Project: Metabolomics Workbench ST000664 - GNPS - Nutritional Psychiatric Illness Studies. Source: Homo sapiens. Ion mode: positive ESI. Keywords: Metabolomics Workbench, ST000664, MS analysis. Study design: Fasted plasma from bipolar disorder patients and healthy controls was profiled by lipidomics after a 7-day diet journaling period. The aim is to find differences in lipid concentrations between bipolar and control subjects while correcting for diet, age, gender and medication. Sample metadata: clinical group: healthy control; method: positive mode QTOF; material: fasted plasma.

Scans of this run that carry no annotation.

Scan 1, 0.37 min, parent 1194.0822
711.0692|0.646; 713.0665|0.937; 715.0617|0.573;
819.0756|1.000; 821.0755|0.796; 872.0780|0.689;
874.0674|0.807; 927.0726|0.629; 1035.0741|0.509;
1194.0879|0.709

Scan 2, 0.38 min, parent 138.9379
80.9451|1.000; 96.9209|0.073; 121.0288|0.122

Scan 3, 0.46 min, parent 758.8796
234.9165|0.300; 300.9481|0.321; 316.9203|0.482;
480.9203|0.163; 480.9364|0.289; 496.8994|0.391;
496.9277|0.240; 578.9073|0.475; 660.9121|0.381;
758.8775|1.000

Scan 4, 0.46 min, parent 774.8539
234.9160|0.409; 316.9169|0.509; 414.8883|0.349;
480.9293|0.459; 496.9078|0.319; 512.8706|0.345;
578.8969|0.448; 594.8634|0.627; 676.8962|0.612;
774.8459|1.000

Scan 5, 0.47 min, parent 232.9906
69.0460|0.032; 151.1197|0.072; 172.9012|0.011;
232.9904|1.000

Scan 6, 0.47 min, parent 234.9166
136.9394|1.000; 234.9166|0.149

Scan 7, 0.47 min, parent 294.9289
114.8916|0.149; 116.9689|0.512; 134.9756|0.101;
136.9394|0.360; 163.0818|0.083; 195.0359|1.000;
212.8318|0.047; 237.0814|0.720; 278.1720|0.072;
294.9285|0.735

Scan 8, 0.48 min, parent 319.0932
94.9297|0.094; 136.9382|0.174; 138.9381|0.171;
160.9019|0.046; 176.9322|0.031; 218.9395|0.051;
220.9415|0.058; 236.9211|0.090; 274.9105|0.104;
319.0938|1.000

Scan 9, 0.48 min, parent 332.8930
114.8933|0.043; 136.9384|1.000; 176.8752|0.047;
231.0835|0.108; 234.9184|0.618; 251.1075|0.099;
255.1120|0.043; 272.9486|0.197; 332.8934|0.209

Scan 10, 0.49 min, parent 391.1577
165.0704|0.128; 166.0775|0.208; 202.0478|0.045;
203.0434|1.000; 207.0428|0.047; 225.0532|0.040;
269.0452|0.063; 287.0544|0.102; 331.0443|0.431;
391.1584|0.518

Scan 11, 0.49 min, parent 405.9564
256.0213|0.061; 284.0196|0.118; 302.0309|0.137;
328.0063|0.086; 346.0217|1.000; 389.1890|0.070;
405.9533|0.480

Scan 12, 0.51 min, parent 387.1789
79.0535|0.041; 105.0696|1.000; 121.0629|0.058;
129.0583|0.042; 265.0893|0.064; 267.1222|0.075;
324.2116|0.047; 327.0669|0.079; 327.0915|0.067;
387.1766|0.975

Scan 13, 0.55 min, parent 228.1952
67.0556|0.259; 81.0711|0.173; 95.0853|0.390;
109.1025|0.281; 133.1006|0.161; 147.1164|0.181;
175.1494|0.592; 193.1583|0.380; 211.1711|0.531;
228.1936|1.000

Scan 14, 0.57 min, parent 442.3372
59.0520|0.119; 117.0927|0.142; 175.1334|0.142;
195.0328|0.050; 221.1552|0.041; 233.1747|0.139;
291.2285|0.044; 425.3167|1.000; 442.3379|0.880

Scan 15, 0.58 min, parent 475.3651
59.0625|0.083; 100.1121|0.073; 376.2582|0.767;
475.3620|1.000

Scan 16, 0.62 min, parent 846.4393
119.0857|0.116; 281.1383|0.067; 415.2107|1.000;
432.2371|0.449; 846.4397|0.182

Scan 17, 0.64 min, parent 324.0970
150.1276|1.000; 201.0372|0.331; 280.1908|0.781;
307.2632|0.204

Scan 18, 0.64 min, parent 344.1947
59.0622|1.000; 85.0285|0.141; 135.0425|0.085;
201.0549|0.314; 215.0259|0.126; 220.0666|0.076;
286.1441|0.773; 327.0102|0.093; 327.0784|0.895;
344.1989|0.872

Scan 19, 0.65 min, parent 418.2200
119.0859|0.507; 120.0880|0.652; 121.0634|0.086;
121.0907|0.184; 383.2199|0.174; 383.2787|0.174;
383.3069|0.087; 400.2745|0.067; 401.1850|0.256;
418.2198|1.000

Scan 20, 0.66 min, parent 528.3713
87.0454|0.122; 114.0947|0.177; 119.0847|0.638;
135.0799|0.279; 281.1423|0.150; 415.2119|1.000;
415.2330|0.195; 453.1636|0.109; 511.3396|0.093;
511.3610|0.435

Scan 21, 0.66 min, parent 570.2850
116.9675|0.146; 156.0421|0.041; 156.1100|0.055;
195.0357|1.000; 535.4092|0.054; 570.2820|0.843

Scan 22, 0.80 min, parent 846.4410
119.0862|0.096; 281.1385|0.054; 415.2119|1.000;
432.2383|0.271; 846.4395|0.106

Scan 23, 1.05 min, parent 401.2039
59.0624|1.000; 229.1248|0.103; 240.2380|0.141;
289.0585|0.116; 296.9562|0.425; 338.9753|0.126;
340.9595|0.378; 341.0898|0.084; 343.3037|0.211;
365.3065|0.130

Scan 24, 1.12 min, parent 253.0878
59.0630|0.383; 116.9680|0.691; 134.9770|0.058;
195.0352|1.000; 253.0884|0.085

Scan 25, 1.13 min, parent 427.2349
59.0633|0.264; 232.9830|0.041; 324.3272|0.049;
344.9753|0.060; 366.9253|0.021; 367.2375|0.031;
427.2354|1.000

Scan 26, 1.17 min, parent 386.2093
159.0812|0.257; 165.0860|0.064; 215.1461|0.389;
265.1464|0.142; 266.1585|0.081; 281.1670|0.250;
306.2951|0.087; 312.1265|0.066; 313.1212|1.000;
369.1814|0.462

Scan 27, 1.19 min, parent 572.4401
133.0836|0.064; 221.1518|0.055; 239.1626|0.078;
295.2175|0.047; 295.2357|0.047; 512.2590|0.092;
537.3923|0.065; 537.4114|0.111; 555.4203|0.375;
572.4396|1.000

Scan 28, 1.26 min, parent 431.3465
59.0630|0.592; 116.9680|0.030; 195.0359|0.118;
237.0835|0.184; 414.3022|0.088; 431.3492|1.000

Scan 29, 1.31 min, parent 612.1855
195.0299|0.106; 279.1258|0.157; 335.1819|0.119;
483.0117|0.119; 539.1048|0.151; 595.1591|1.000;
595.4483|0.071; 612.1818|0.670

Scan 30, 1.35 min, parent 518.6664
100.1150|0.138; 104.1080|0.211; 184.0724|1.000;
184.0827|0.137; 455.1845|0.220; 483.3829|0.302;
500.2991|0.077; 500.3196|0.385; 500.3638|0.154;
501.4046|0.077

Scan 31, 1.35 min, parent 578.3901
184.0725|0.136; 502.3242|0.060; 520.3392|1.000;
578.3912|0.110

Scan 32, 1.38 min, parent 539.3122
104.1074|0.089; 184.0742|0.049; 337.2632|0.032;
455.1956|0.029; 502.3263|0.136; 504.3919|0.047;
509.7792|0.066; 521.4027|0.040; 521.4275|0.049;
539.3120|1.000

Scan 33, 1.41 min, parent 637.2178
59.0636|0.136; 293.2400|0.018; 520.3329|0.038;
539.8077|0.020; 540.3096|0.013; 559.3801|0.021;
577.3752|0.053; 619.4226|0.027; 620.4424|0.077;
637.2200|1.000

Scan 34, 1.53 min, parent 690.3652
184.0735|0.346; 478.3311|0.048; 496.3384|1.000;
505.3119|0.042; 630.2008|0.044; 690.3672|0.222

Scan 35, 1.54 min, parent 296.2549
88.0779|0.179; 116.9680|0.269; 149.0215|1.000;
166.0112|0.153; 184.0177|0.229; 197.0366|0.214;
205.0894|0.351; 238.0814|0.384; 279.1710|0.170;
279.2182|0.353

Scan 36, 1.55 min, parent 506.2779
105.0668|0.197; 119.0477|0.063; 121.0696|0.047;
195.0510|0.080; 249.1077|0.317; 365.2662|0.637;
365.2935|0.212; 369.1808|0.110; 489.2227|1.000

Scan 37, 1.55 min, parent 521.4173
104.1076|0.217; 116.9675|0.098; 184.0725|1.000;
185.0771|0.249; 195.0358|0.838; 232.9784|0.095;
461.1922|0.096; 503.3352|0.527; 503.4045|0.145;
521.4225|0.499

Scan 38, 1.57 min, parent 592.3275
59.0630|0.081; 177.1145|0.097; 195.0365|0.222;
292.2343|0.130; 398.2978|0.125; 533.2611|0.496;
534.3572|0.102; 534.3840|0.105; 557.4515|0.186;
575.4034|1.000

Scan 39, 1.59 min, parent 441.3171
59.0631|0.529; 121.0679|0.164; 133.0873|0.142;
165.0884|0.124; 199.1696|0.272; 315.1870|0.794;
321.1662|0.251; 406.3396|0.247; 424.3469|0.108;
441.3130|1.000

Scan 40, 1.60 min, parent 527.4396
59.0637|0.284; 104.1059|0.015; 133.0804|0.029;
257.1008|0.016; 327.2043|0.094; 328.1945|0.054;
510.4118|0.022; 527.4372|1.000

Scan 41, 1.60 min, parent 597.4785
59.0617|0.217; 104.1090|0.152; 479.2527|0.129;
498.3415|0.488; 518.3259|0.187; 535.2818|0.520;
535.3088|0.497; 535.3458|0.104; 580.1731|0.189;
597.4779|1.000

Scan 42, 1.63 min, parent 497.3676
86.0976|0.046; 104.1079|0.221; 105.1110|0.068;
125.0003|0.084; 184.0739|1.000; 185.0765|0.328;
314.2783|0.079; 479.3320|0.475; 495.7550|0.051

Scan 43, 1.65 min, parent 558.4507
133.0850|0.056; 372.2326|0.148; 373.2318|0.167;
487.4123|0.055; 500.3507|0.130; 505.4031|0.062;
505.4308|0.055; 523.4305|0.321; 541.4315|0.182;
558.4490|1.000

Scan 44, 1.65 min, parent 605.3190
184.0709|0.101; 185.0786|0.060; 217.0179|0.696;
306.2520|0.069; 411.0500|0.738; 529.3563|0.142;
546.3630|0.126; 547.3559|1.000; 547.3983|0.071;
605.3253|0.379

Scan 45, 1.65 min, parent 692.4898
184.0727|0.099; 480.3270|0.056; 480.3413|0.058;
496.3386|0.153; 497.3439|0.403; 498.3421|1.000;
518.3211|0.118; 675.4636|0.054; 675.4935|0.081;
692.4924|0.981

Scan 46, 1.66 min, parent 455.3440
57.0718|0.055; 59.0642|0.558; 149.0230|0.051;
313.2682|0.130; 314.2815|1.000; 344.0654|0.078;
394.2408|0.062; 437.2829|0.219; 437.3287|0.044;
438.3268|0.088

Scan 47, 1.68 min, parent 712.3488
459.2493|0.214; 518.3207|1.000; 712.3527|0.111

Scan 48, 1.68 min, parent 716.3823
184.0741|0.419; 522.3506|1.000; 716.3762|0.155

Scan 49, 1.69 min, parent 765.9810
104.1068|0.050; 459.2470|0.240; 518.3221|1.000;
765.9828|0.190

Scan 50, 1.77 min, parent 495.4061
184.0766|0.286; 217.0191|0.231; 375.1816|1.000;
435.1895|0.259; 436.1652|0.276; 441.3676|0.234;
459.3700|0.239; 459.3900|0.283; 477.4028|0.523;
478.3576|0.226

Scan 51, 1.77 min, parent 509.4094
59.0636|0.236; 195.0321|0.090; 195.0513|0.068;
390.9834|0.072; 427.4050|0.075; 429.3181|0.293;
451.1615|0.077; 474.3434|0.079; 474.3825|0.079;
509.4030|1.000

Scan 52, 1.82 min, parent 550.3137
119.0865|0.413; 133.0642|0.095; 135.0788|0.061;
184.0742|0.628; 235.1457|0.093; 237.1667|0.282;
279.1275|0.092; 309.1324|0.115; 533.2861|1.000;
533.3185|0.121

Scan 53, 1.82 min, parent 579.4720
117.0099|0.103; 337.2061|0.065; 355.2146|0.471;
373.2270|0.123; 385.2915|1.000; 458.2111|0.086;
521.3365|0.175; 522.3557|0.074; 549.1549|0.375;
561.4784|0.132

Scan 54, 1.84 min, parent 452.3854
89.0587|0.073; 133.0844|0.082; 239.1462|0.312;
279.2391|0.086; 389.3524|0.254; 399.3233|0.100;
417.3339|0.226; 435.3654|0.186; 435.3847|0.056;
452.3817|1.000

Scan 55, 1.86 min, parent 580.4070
184.0727|0.116; 504.3451|0.058; 522.3550|1.000;
580.4057|0.119

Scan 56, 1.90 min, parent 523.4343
86.0974|0.045; 104.1077|0.226; 105.1104|0.065;
124.9997|0.065; 184.0735|1.000; 185.0764|0.280;
340.2930|0.053; 505.3473|0.487; 521.6891|0.053

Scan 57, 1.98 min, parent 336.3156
89.0613|0.279; 133.0849|0.116; 151.0959|1.000;
301.2874|0.106; 319.2896|0.718

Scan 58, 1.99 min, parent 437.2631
59.0629|0.170; 256.9664|0.170; 319.1959|1.000;
377.1608|0.125; 377.2464|0.091; 378.2333|0.042;
379.2172|0.083; 437.2676|0.329

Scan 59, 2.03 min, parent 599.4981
59.0631|0.204; 195.0355|0.047; 217.0175|0.025;
297.2365|0.048; 319.1950|0.433; 337.2085|0.041;
435.1744|0.041; 512.3750|0.025; 539.2749|0.026;
599.4947|1.000

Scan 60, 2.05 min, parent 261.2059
98.9763|1.000; 99.9777|0.296; 139.9989|0.189;
158.9949|0.354; 159.0341|0.206; 159.9980|0.267;
160.0323|0.203; 197.1878|0.172; 201.0526|0.408;
220.0591|0.152

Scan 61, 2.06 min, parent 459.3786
59.0634|0.331; 100.1154|0.017; 190.9515|0.023;
306.9848|0.029; 338.9881|0.124; 396.9939|0.050;
442.3017|0.053; 459.3799|1.000

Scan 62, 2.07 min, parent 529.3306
104.1073|0.042; 297.2731|0.036; 327.2822|0.084;
329.2113|0.145; 335.1273|0.095; 335.2153|0.133;
492.2732|0.069; 492.3484|0.126; 512.4250|0.047;
529.3320|1.000

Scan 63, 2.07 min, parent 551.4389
59.0645|0.133; 195.0375|0.281; 238.1688|0.083;
317.1000|0.072; 471.3529|0.087; 473.3113|0.117;
491.2889|0.089; 532.3524|0.124; 534.2695|0.335;
551.4345|1.000

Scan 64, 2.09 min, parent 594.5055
184.0734|0.509; 277.2151|0.104; 447.3795|0.109;
523.4401|0.089; 541.4622|0.207; 558.4424|0.072;
559.4697|1.000; 576.4672|0.093; 577.4639|0.090;
577.4864|0.088

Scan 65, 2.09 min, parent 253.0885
59.0631|0.394; 114.9528|0.041; 116.9683|0.784;
134.9793|0.069; 195.0362|1.000; 253.0894|0.057

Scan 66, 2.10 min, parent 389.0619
116.9682|0.271; 195.0357|1.000; 371.0548|0.207;
389.0640|0.067

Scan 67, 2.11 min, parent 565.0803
195.0368|0.226; 268.9576|0.040; 329.0078|0.136;
371.0522|1.000; 565.0839|0.068

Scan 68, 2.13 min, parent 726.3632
116.9690|0.122; 195.0351|1.000; 196.0348|0.194;
532.3190|0.096; 532.3461|0.250; 579.1689|0.040

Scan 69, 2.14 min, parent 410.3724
59.0628|0.555; 113.1330|0.026; 149.0235|0.327;
167.0329|0.031; 279.1606|0.036; 393.2278|0.129;
393.3313|0.027; 410.3729|1.000

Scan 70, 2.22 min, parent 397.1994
119.0858|1.000; 133.0667|0.208; 149.0215|0.441;
150.0387|0.245; 256.9670|0.273; 263.1256|0.325;
277.0287|0.366; 296.2014|0.172; 380.2111|0.215;
397.1942|0.852

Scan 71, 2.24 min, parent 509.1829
104.1089|0.078; 184.0681|0.045; 195.0396|0.047;
223.0529|0.065; 279.1172|0.056; 321.0331|0.155;
448.9822|0.057; 453.1121|0.052; 453.1221|0.088;
509.1880|1.000

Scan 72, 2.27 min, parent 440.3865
133.0910|0.217; 239.1504|0.372; 240.1513|0.346;
241.1522|0.457; 279.2193|0.214; 363.1503|0.824;
377.3454|0.165; 423.3452|0.214; 423.3736|0.367;
440.3853|1.000

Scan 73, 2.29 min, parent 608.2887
279.2339|0.361; 352.0573|0.285; 489.2175|0.333;
548.2598|0.235; 548.3631|0.227; 555.4415|0.446;
573.4395|0.484; 573.4569|0.445; 591.4615|1.000;
608.2853|0.406

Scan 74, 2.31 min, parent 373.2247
246.2295|0.583; 264.2301|0.285; 264.2516|0.189;
271.9326|0.235; 295.1952|1.000; 313.2064|0.206;
338.2691|0.496; 338.2914|0.381; 356.1062|0.439;
356.2793|0.471

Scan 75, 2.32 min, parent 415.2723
295.1937|1.000; 313.2038|0.179; 355.2173|0.272

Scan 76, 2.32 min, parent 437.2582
59.0624|0.062; 256.9614|0.042; 295.1956|0.293;
313.2113|0.065; 355.2178|0.068; 377.1965|1.000;
395.2146|0.123; 437.2628|0.157

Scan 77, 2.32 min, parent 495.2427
217.0222|0.785; 238.9990|1.000; 259.0781|0.108;
301.0692|0.357; 301.1955|0.100; 377.1909|0.183;
435.1559|0.100; 441.3625|0.081; 477.4095|0.252;
495.2430|0.558

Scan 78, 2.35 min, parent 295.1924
116.9689|0.148; 117.9718|0.031; 134.9783|0.027;
152.9911|0.014; 195.0350|0.231; 196.0399|0.094;
204.1058|0.013; 237.0850|0.178; 239.1326|0.010;
295.1938|1.000

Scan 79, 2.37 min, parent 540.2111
133.0843|0.247; 195.0403|0.133; 327.2022|0.626;
446.1704|0.128; 487.4110|0.178; 488.2049|0.089;
505.4219|0.506; 505.4409|0.109; 522.2049|1.000;
523.4272|0.257

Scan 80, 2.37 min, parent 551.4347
59.0631|0.120; 119.0862|0.292; 120.0902|0.135;
133.0651|0.112; 184.0719|0.129; 295.1922|0.583;
357.2854|0.131; 491.2238|0.302; 534.2897|1.000;
551.4340|0.990

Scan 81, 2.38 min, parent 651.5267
59.0632|0.127; 184.0721|0.497; 185.0778|0.092;
335.1237|0.024; 457.3287|0.106; 547.2734|0.046;
562.3322|0.023; 591.3057|0.112; 593.4924|0.032;
651.5246|1.000

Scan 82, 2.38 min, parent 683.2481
324.9091|0.129; 427.0090|1.000; 445.0252|0.151;
554.8294|0.372; 554.8571|0.101; 622.3426|0.197;
623.3138|0.097; 623.3537|0.373; 647.3002|0.128;
683.2557|0.749

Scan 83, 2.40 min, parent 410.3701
57.0709|0.069; 59.0624|0.307; 113.1310|0.068;
149.0230|1.000; 167.0332|0.098; 261.1472|0.109;
261.1724|0.047; 279.1608|0.070; 393.2319|0.440;
410.3706|0.550

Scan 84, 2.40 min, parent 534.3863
104.1074|0.068; 119.0839|0.032; 195.0416|0.023;
237.1552|0.051; 280.1354|0.042; 297.1432|0.043;
310.1360|0.059; 397.0311|0.100; 534.3934|1.000

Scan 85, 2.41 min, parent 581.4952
59.0627|0.314; 370.3530|1.000; 482.3168|0.326;
506.3607|0.668; 521.1683|0.678; 523.3551|0.679;
524.3683|0.765; 563.3611|0.704; 563.4777|0.529;
564.4731|0.529

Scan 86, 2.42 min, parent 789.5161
195.0343|1.000; 401.1901|0.228; 524.3546|0.086;
546.3575|0.073; 595.4351|0.229; 624.2085|0.047;
626.2253|0.063; 729.2834|0.051; 729.3196|0.068;
789.5084|0.304

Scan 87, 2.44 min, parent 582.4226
184.0731|0.126; 506.3582|0.081; 524.3687|1.000;
582.4215|0.103

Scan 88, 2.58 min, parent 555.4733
59.0628|0.239; 281.0464|0.047; 282.0505|0.070;
355.0757|0.094; 356.0663|0.118; 371.0942|0.071;
372.0935|0.085; 372.1070|0.120; 497.2761|0.544;
555.4703|1.000

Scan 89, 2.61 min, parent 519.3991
59.0625|0.014; 228.1276|0.014; 239.1636|0.225;
303.2190|0.016; 303.2328|0.069; 377.2776|0.014;
501.3747|0.077; 519.4013|1.000

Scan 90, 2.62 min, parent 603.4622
59.0630|0.046; 321.0117|0.048; 321.2099|1.000;
339.2131|0.083; 339.2249|0.042; 437.2179|0.064;
543.2394|0.076; 543.2751|0.067; 545.4070|0.063;
603.4695|0.996

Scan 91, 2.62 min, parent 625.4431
195.0354|0.096; 237.0821|0.166; 237.0911|0.090;
431.1151|0.142; 503.1760|0.115; 565.2612|0.234;
565.3707|0.149; 608.4545|0.190; 617.4864|0.160;
625.4432|1.000

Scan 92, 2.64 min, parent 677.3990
184.0736|0.101; 483.3330|0.070; 547.3111|0.085;
617.1773|0.246; 617.4404|0.069; 641.4849|0.053;
659.2685|0.074; 659.2997|0.073; 660.4827|0.054;
677.3972|1.000

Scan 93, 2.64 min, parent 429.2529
195.0325|0.059; 295.1950|1.000; 309.2078|0.382;
313.2026|0.145; 327.2165|0.128; 369.2173|0.082;
369.2384|0.103; 371.0481|0.172; 383.3312|0.110;
429.2512|0.577

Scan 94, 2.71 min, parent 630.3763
100.1132|0.081; 119.0870|0.127; 133.0659|0.036;
263.1226|0.024; 307.1261|0.028; 397.2100|0.069;
531.2722|0.586; 630.3749|1.000

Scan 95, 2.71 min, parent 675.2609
267.1250|0.086; 323.1861|0.103; 324.1910|0.084;
434.1897|0.077; 490.2517|0.100; 528.3048|0.176;
546.3112|0.272; 602.3786|0.130; 658.4436|0.082;
675.2540|1.000

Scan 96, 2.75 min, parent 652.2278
184.0737|0.241; 353.2712|0.054; 635.2991|1.000;
635.3665|0.048

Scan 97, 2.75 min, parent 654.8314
337.0242|0.074; 393.0865|0.073; 469.1159|0.040;
525.1799|0.202; 526.1848|0.074; 581.2419|0.645;
582.2466|0.315; 637.3031|1.000; 638.3079|0.797

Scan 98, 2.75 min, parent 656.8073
526.1805|0.051; 527.1865|0.098; 581.2410|0.133;
582.2476|0.107; 583.2463|0.475; 584.2533|0.088;
637.3076|0.292; 638.3030|0.049; 639.3116|1.000;
640.3115|0.244

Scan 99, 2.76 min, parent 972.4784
581.2403|0.183; 637.3041|1.000; 654.3323|0.222;
972.4771|0.150

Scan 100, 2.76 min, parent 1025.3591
195.0353|0.549; 371.0501|0.644; 371.0690|0.228;
389.0675|1.000; 581.2468|0.126; 637.2694|0.062;
637.3107|0.439; 695.3549|0.326; 915.5715|0.075;
1025.3456|0.753
